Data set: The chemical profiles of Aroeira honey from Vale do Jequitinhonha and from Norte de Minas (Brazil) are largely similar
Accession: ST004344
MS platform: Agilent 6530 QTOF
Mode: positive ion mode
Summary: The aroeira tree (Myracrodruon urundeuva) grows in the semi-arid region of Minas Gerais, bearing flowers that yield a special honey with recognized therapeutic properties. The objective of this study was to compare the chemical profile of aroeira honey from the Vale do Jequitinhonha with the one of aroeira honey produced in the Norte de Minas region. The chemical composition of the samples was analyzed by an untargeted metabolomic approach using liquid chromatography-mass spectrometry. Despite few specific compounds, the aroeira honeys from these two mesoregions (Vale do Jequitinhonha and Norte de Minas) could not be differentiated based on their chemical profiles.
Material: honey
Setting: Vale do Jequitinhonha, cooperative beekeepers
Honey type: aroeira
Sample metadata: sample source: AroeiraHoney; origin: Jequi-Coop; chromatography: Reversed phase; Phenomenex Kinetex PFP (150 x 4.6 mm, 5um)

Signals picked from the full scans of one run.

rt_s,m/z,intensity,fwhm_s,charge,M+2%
558,255.107,1.8e3,4,-,-
558,261.051,1.4e3,5,-,-
558,109.071,1.4e3,4,-,-
558,245.099,1.3e3,6,-,-
558,264.124,1.1e3,15,-,-
558,305.158,1.6e3,13,-,-
558,178.086,1.5e3,4,-,-
558,357.141,1.1e3,3,-,-
559,267.062,1.3e3,9,-,-
559,234.149,1.4e3,10,-,-
559,175.086,1.3e3,4,-,-
560,381.144,4.5e3,11,-,-
560,215.126,4.1e3,17,-,-
560,217.102,1.6e3,8,-,-
560,226.107,1.6e3,5,-,-
560,289.124,1.7e3,5,-,-
560,139.075,1.4e3,20,-,-
560,141.959,1.3e3,7,-,-
561,216.125,1.5e3,5,-,-
561,311.138,1.3e3,23,-,-
561,390.190,1.2e3,6,-,-
561,147.065,1.1e3,5,-,-
561,286.202,2.4e3,5,-,-
561,329.171,2.1e3,35,-,-
561,483.147,2.0e3,4,-,-
561,358.153,1.2e3,6,-,-
562,360.135,1.8e3,9,-,-
562,300.997,1.8e3,5,-,-
562,395.073,1.7e3,4,-,-
562,414.269,1.6e3,8,-,-
562,439.161,1.5e3,4,-,-
562,172.061,1.4e3,7,-,-
562,257.039,1.4e3,4,-,-
562,174.059,1.2e3,4,-,-
562,587.072,1.1e3,4,-,-
563,379.101,4.2e3,4,-,-
563,204.011,2.9e3,6,-,-
563,244.045,2.3e3,5,-,-
563,105.044,1.9e3,4,-,-
563,137.057,1.8e3,5,-,-
563,351.134,1.8e3,5,-,-
563,365.104,1.6e3,5,-,-
563,130.065,1.6e3,11,-,-
563,177.995,1.5e3,6,-,-
563,108.055,1.4e3,4,-,-
563,346.090,1.3e3,9,-,-
563,162.971,1.1e3,5,-,-
563,427.038,4.9e3,3,-,-
563,249.025,4.6e3,5,-,-
563,251.014,4.5e3,5,-,-
563,385.052,3.7e3,4,-,-
563,153.028,3.5e3,4,-,-
563,316.974,3.2e3,6,-,-
563,623.046,2.4e3,4,-,-
563,327.054,2.2e3,3,-,-
563,123.045,2.0e3,7,-,-
563,305.154,2.0e3,20,-,-
563,337.090,1.9e3,9,-,-
563,207.139,1.7e3,6,-,-
563,383.062,1.7e3,3,-,-
563,132.101,1.7e3,39,-,-
563,111.044,1.6e3,6,-,-
563,123.080,1.5e3,4,-,-
563,611.207,1.2e3,2,-,-
563,403.155,1.1e3,5,-,-
563,160.075,1.1e3,6,-,-
563,276.954,1.1e3,6,-,-
564,421.021,4.4e3,4,-,-
564,359.131,3.7e3,4,-,-
564,371.168,3.3e3,5,-,-
564,147.983,2.8e3,5,-,-
564,275.996,1.9e3,5,-,-
564,629.059,1.7e3,3,-,-
564,163.977,1.7e3,5,-,-
564,372.161,1.7e3,4,-,-
564,343.135,1.7e3,6,-,-
564,430.149,1.3e3,7,-,-
564,450.232,1.1e3,5,-,-
564,279.019,1.6e3,5,-,-
564,388.255,1.6e3,4,-,-
564,368.207,1.3e3,4,-,-
564,309.022,1.2e3,4,-,-
564,445.159,1.2e3,6,-,-
565,315.156,1.8e3,20,-,-
565,149.054,1.7e3,8,-,-
565,345.150,1.5e3,4,-,-
565,331.090,1.2e3,6,-,-
565,389.164,1.1e3,6,-,-
565,381.137,3.7e3,5,1,-
565,371.228,3.3e3,4,-,-
565,393.297,2.1e3,13,-,-
566,399.126,1.8e3,30,-,-
566,242.116,1.5e3,5,-,-
566,243.940,1.2e3,8,-,-
566,174.055,1.1e3,3,-,-
567,183.092,2.7e3,6,-,-
567,345.214,1.5e3,4,-,-
567,270.087,2.4e3,3,-,-
567,339.084,1.8e3,5,-,-
567,114.065,1.4e3,15,-,-
567,122.068,1.3e3,8,-,-
567,217.107,1.3e3,2,-,-
568,485.163,1.6e3,9,-,-
568,234.147,1.4e3,12,-,-
568,283.173,1.2e3,6,-,-
568,311.167,1.1e3,4,-,-
568,339.131,1.5e3,3,-,-
568,289.122,1.2e3,9,-,-
569,292.165,2.2e3,4,-,-
569,269.128,1.6e3,6,-,-
569,197.012,1.6e3,4,-,-
569,166.086,1.1e3,5,-,-
569,407.186,2.2e3,5,-,-
569,244.941,2.0e3,121,-,-
569,463.172,2.0e3,17,-,-
569,257.130,1.5e3,10,-,-
569,245.079,1.3e3,5,-,-
569,345.145,1.3e3,5,-,-
570,267.120,2.8e3,4,-,-
570,158.060,2.3e3,5,-,-
570,148.039,1.7e3,12,-,-
570,411.160,1.3e3,6,-,-
570,335.156,1.1e3,10,-,-
570,267.065,1.6e3,7,-,-
570,167.067,1.2e3,5,-,-
570,119.086,1.1e3,15,-,-
571,152.903,1.6e3,31,-,-
571,127.073,1.1e3,27,-,-
572,188.070,2.8e3,6,-,-
572,352.108,1.9e3,7,-,-
572,441.802,1.6e3,37,-,-
572,233.134,1.5e3,13,-,-
572,307.076,1.1e3,4,-,-
572,337.090,3.6e3,8,-,-
572,128.070,2.4e3,4,-,-
572,105.034,1.9e3,9,-,-
572,476.180,1.6e3,4,1,-
572,265.022,1.3e3,6,-,-
572,134.893,1.3e3,8,-,-
573,382.148,1.6e3,44,-,-
573,158.155,1.1e3,10,-,-
573,347.129,3.0e3,6,-,-
573,217.105,1.6e3,9,-,-
573,321.097,1.3e3,10,-,-
574,243.114,1.6e3,5,-,-
574,107.051,1.5e3,5,-,-
574,120.044,1.8e3,5,-,-
574,353.113,1.3e3,7,-,-
574,421.170,1.1e3,4,-,-
575,172.039,2.2e3,5,-,-
575,348.132,1.4e3,7,-,-
575,285.118,1.1e3,9,-,-
575,116.050,3.1e3,5,-,-
575,371.168,2.7e3,6,-,-
575,195.088,1.8e3,4,-,-
575,186.149,1.3e3,17,-,-
575,257.094,1.3e3,10,-,-
576,265.134,3.2e3,4,-,-
576,158.096,2.3e3,8,-,-
576,162.055,1.9e3,6,-,-
576,427.188,1.2e3,3,-,-
576,458.200,3.0e3,10,-,-
576,132.082,1.3e3,6,-,-
576,233.137,1.1e3,7,-,-
577,394.140,3.1e3,4,1,-
577,159.092,2.4e3,5,-,-
577,200.107,1.7e3,5,-,-
577,120.953,1.4e3,34,-,-
577,254.116,1.2e3,5,-,-
577,336.108,1.2e3,10,-,-
577,319.173,2.7e3,4,-,-
577,173.107,2.7e3,4,-,-
577,261.129,2.1e3,35,-,-
577,360.135,1.4e3,5,-,-
577,350.115,1.4e3,5,-,-
577,369.144,1.2e3,8,-,-
577,132.045,1.1e3,12,-,-
578,260.092,2.9e3,4,-,-
578,128.049,1.4e3,5,-,-
578,230.014,1.3e3,4,-,-
578,209.078,1.3e3,6,-,-
578,214.179,1.2e3,7,-,-
578,137.059,1.2e3,10,-,-
578,145.178,3.2e3,9,-,-
578,391.285,1.5e3,32,-,-
578,141.003,1.4e3,27,-,-
578,118.065,1.3e3,6,-,-
578,293.098,1.1e3,4,-,-
579,289.162,4.0e3,7,-,-
579,276.179,1.4e3,4,-,-
579,273.129,1.4e3,5,-,-
579,249.112,1.4e3,4,-,-
579,123.080,1.8e3,14,-,-
579,126.947,1.1e3,4,-,-
580,123.118,1.4e3,3,-,-
580,365.107,1.1e3,4,-,-
581,334.222,3.2e3,3,-,-
581,267.115,2.6e3,9,-,-
581,166.085,2.5e3,4,-,-
581,120.081,3.4e3,10,-,-
581,245.129,2.1e3,6,-,-
581,170.997,1.4e3,19,-,-
581,265.026,1.2e3,12,-,-
582,195.064,4.7e3,6,-,-
582,367.128,2.2e3,6,-,-
582,313.119,1.1e3,13,-,-
582,263.118,2.3e3,4,-,-
582,164.071,1.3e3,5,-,-
583,115.053,2.4e3,5,-,-
583,305.158,1.2e3,6,-,-
583,211.130,1.7e3,7,-,-
583,133.927,1.6e3,32,-,-
584,123.045,3.3e3,5,-,-
584,113.962,1.5e3,7,-,-
584,141.960,1.1e3,12,-,-
585,271.085,2.3e3,4,-,-
585,345.151,2.0e3,4,-,-
585,279.157,1.1e3,13,-,-
585,139.006,1.1e3,7,-,-
585,305.154,1.5e3,7,-,-
585,137.059,1.3e3,8,-,-
586,161.062,1.8e3,4,-,-
586,273.093,1.6e3,6,-,-
586,149.059,1.5e3,5,-,-
586,265.022,1.1e3,3,-,-
586,533.221,2.0e3,4,1,-
586,335.107,1.3e3,6,-,-
586,407.181,1.1e3,7,-,-
587,179.070,1.1e3,7,-,-
587,253.104,4.4e3,3,-,-
587,331.128,2.2e3,6,-,-
587,382.145,1.9e3,12,-,-
587,137.964,1.6e3,4,-,-
587,116.932,1.2e3,12,-,-
587,111.083,1.2e3,3,-,-
588,160.075,2.5e3,5,-,-
588,432.280,2.5e3,4,-,-
588,171.054,2.1e3,3,-,-
588,415.253,1.7e3,5,-,-
588,293.100,1.1e3,4,-,-
588,367.076,3.3e3,5,-,-
588,267.118,1.5e3,3,-,-
589,309.160,3.9e3,4,1,-
589,195.092,2.6e3,4,-,-
589,158.997,1.1e3,11,-,-
589,243.113,4.7e3,5,1,-
589,311.113,2.4e3,4,-,-
589,109.076,1.7e3,4,-,-
589,225.105,1.3e3,4,-,-
589,207.031,1.1e3,10,-,-
590,324.133,4.2e3,4,-,-
590,213.102,2.7e3,4,-,-
590,229.097,2.3e3,5,-,-
590,110.069,1.2e3,12,-,-
590,179.072,1.2e3,6,-,-
591,112.955,1.7e3,33,-,-
591,493.196,1.3e3,5,-,-
591,303.141,2.0e3,9,-,-
591,264.121,1.6e3,4,-,-
591,279.160,1.5e3,9,-,-
591,237.108,1.4e3,7,-,-
592,273.122,3.8e3,5,1,-
592,128.070,2.0e3,4,-,-
592,335.100,1.8e3,18,-,-
592,105.034,1.3e3,15,-,-
592,141.958,1.1e3,7,-,-
592,336.105,1.7e3,6,-,-
592,217.105,1.6e3,9,-,-
592,439.184,1.4e3,5,-,-
593,451.215,1.7e3,4,-,-
593,271.087,1.3e3,4,-,-
593,353.117,1.2e3,4,-,-
593,513.158,3.9e3,5,-,-
593,361.117,3.3e3,5,1,-
593,161.068,2.3e3,3,-,-
593,250.145,1.4e3,5,-,-
593,349.184,1.3e3,26,-,-
594,204.139,2.2e3,4,-,-
594,175.086,1.7e3,6,-,-
594,227.120,1.6e3,6,-,-
594,383.097,1.1e3,6,-,-
594,375.119,1.4e3,5,-,-
594,250.142,1.2e3,4,-,-
594,151.075,1.1e3,6,-,-
594,125.096,1.1e3,14,-,-
595,172.038,2.5e3,5,-,-
595,308.113,2.1e3,12,-,-
595,165.091,1.3e3,5,-,-
595,119.086,1.3e3,14,-,-
595,284.112,2.6e3,8,-,-
595,347.121,2.2e3,17,-,-
595,307.113,2.1e3,5,-,-
595,210.117,1.9e3,7,-,-
595,163.111,1.7e3,5,-,-
595,136.111,1.7e3,10,-,-
595,188.070,1.5e3,8,-,-
595,135.080,1.2e3,12,-,-
595,533.220,1.2e3,4,-,-
595,372.223,1.1e3,3,-,-
596,131.085,5.0e3,5,-,-
596,191.106,3.3e3,5,-,-
596,227.127,1.9e3,5,-,-
596,145.101,1.5e3,7,-,-
596,251.089,1.4e3,5,-,-
596,141.000,1.3e3,5,-,-
596,121.101,2.2e3,7,-,-
596,297.095,2.0e3,5,-,-
596,167.107,2.0e3,5,-,-
596,281.050,1.6e3,3,-,-
596,153.055,1.6e3,5,-,-
596,107.049,1.5e3,5,-,-
596,367.071,1.4e3,9,-,-
596,262.109,1.4e3,6,-,-
596,144.101,1.1e3,16,-,-
597,304.176,3.0e3,5,-,-
597,142.122,2.4e3,7,-,-
597,212.082,1.5e3,5,-,-
597,315.154,1.5e3,10,-,-
597,271.090,1.4e3,4,-,-
597,170.996,1.2e3,21,-,-
597,153.092,1.2e3,7,-,-
597,183.100,1.1e3,6,-,-
597,361.112,2.3e3,4,-,-
597,335.097,1.6e3,5,-,-
597,201.123,1.3e3,13,-,-
597,170.117,1.3e3,3,-,-
597,233.137,1.2e3,11,-,-
597,110.072,1.2e3,5,-,-
598,352.212,4.6e3,4,1,-
598,518.167,1.2e3,5,-,-
598,360.106,4.6e3,4,-,-
598,333.150,2.0e3,6,-,-
598,265.025,1.2e3,21,-,-
598,127.073,1.2e3,22,-,-
598,273.098,1.1e3,5,-,-
598,162.111,1.1e3,6,-,-
599,391.157,1.4e3,6,-,-
599,253.102,1.2e3,6,-,-
599,152.982,1.1e3,14,-,-
599,136.074,1.1e3,11,-,-
599,160.075,2.9e3,4,-,-
599,273.183,1.1e3,2,-,-
600,109.101,4.5e3,5,-,-
600,159.066,2.7e3,4,-,-
600,186.148,1.4e3,11,-,-
600,158.098,1.2e3,3,-,-
600,399.153,2.7e3,5,1,-
600,194.115,1.8e3,6,-,-
600,226.142,1.5e3,6,-,-
600,316.156,1.1e3,4,-,-
601,384.156,3.0e3,4,-,-
601,261.126,1.9e3,17,-,-
601,330.132,1.7e3,3,-,-
601,303.145,1.3e3,35,-,-
601,223.062,1.1e3,14,-,-
601,329.172,2.3e3,21,-,-
601,161.061,1.9e3,9,-,-
601,103.054,1.1e3,10,-,-
602,289.162,1.9e3,5,-,-
602,305.156,1.3e3,10,-,-
602,122.127,1.1e3,8,-,-
602,221.118,1.1e3,11,-,-
602,297.239,3.0e3,13,-,-
602,217.104,1.7e3,3,-,-
602,373.038,1.5e3,5,-,-
602,150.124,1.2e3,5,-,-
603,393.106,2.7e3,5,-,-
603,335.104,1.7e3,7,-,-
603,371.125,1.6e3,4,-,-
604,255.112,3.0e3,3,-,-
604,393.297,2.0e3,38,-,-
604,383.154,1.3e3,9,-,-
604,353.299,1.3e3,11,-,-
604,147.044,1.1e3,4,-,-
604,179.069,4.5e3,4,-,-
604,111.044,1.2e3,5,-,-
605,155.033,2.8e3,4,-,-
605,127.037,1.8e3,7,-,-
605,367.128,4.4e3,4,1,-
605,351.169,2.8e3,7,1,-
605,363.198,2.5e3,5,-,-
605,347.119,2.1e3,8,-,-
605,127.039,1.9e3,9,-,-
605,123.116,1.8e3,8,-,-
606,209.115,4.4e3,5,-,-
606,133.063,3.0e3,5,-,-
606,347.124,2.4e3,10,-,-
606,323.054,1.2e3,5,-,-
606,131.068,1.1e3,13,-,-
606,158.059,4.7e3,5,-,-
606,423.088,3.9e3,4,1,-
606,148.075,3.2e3,6,-,-
606,362.197,3.0e3,4,-,-
606,151.110,2.0e3,5,-,-
606,149.077,1.4e3,3,-,-
606,283.106,1.3e3,3,-,-
606,321.161,1.1e3,8,-,-
606,169.121,1.1e3,5,-,-
607,132.044,4.1e3,5,-,-
607,231.077,3.4e3,4,-,-
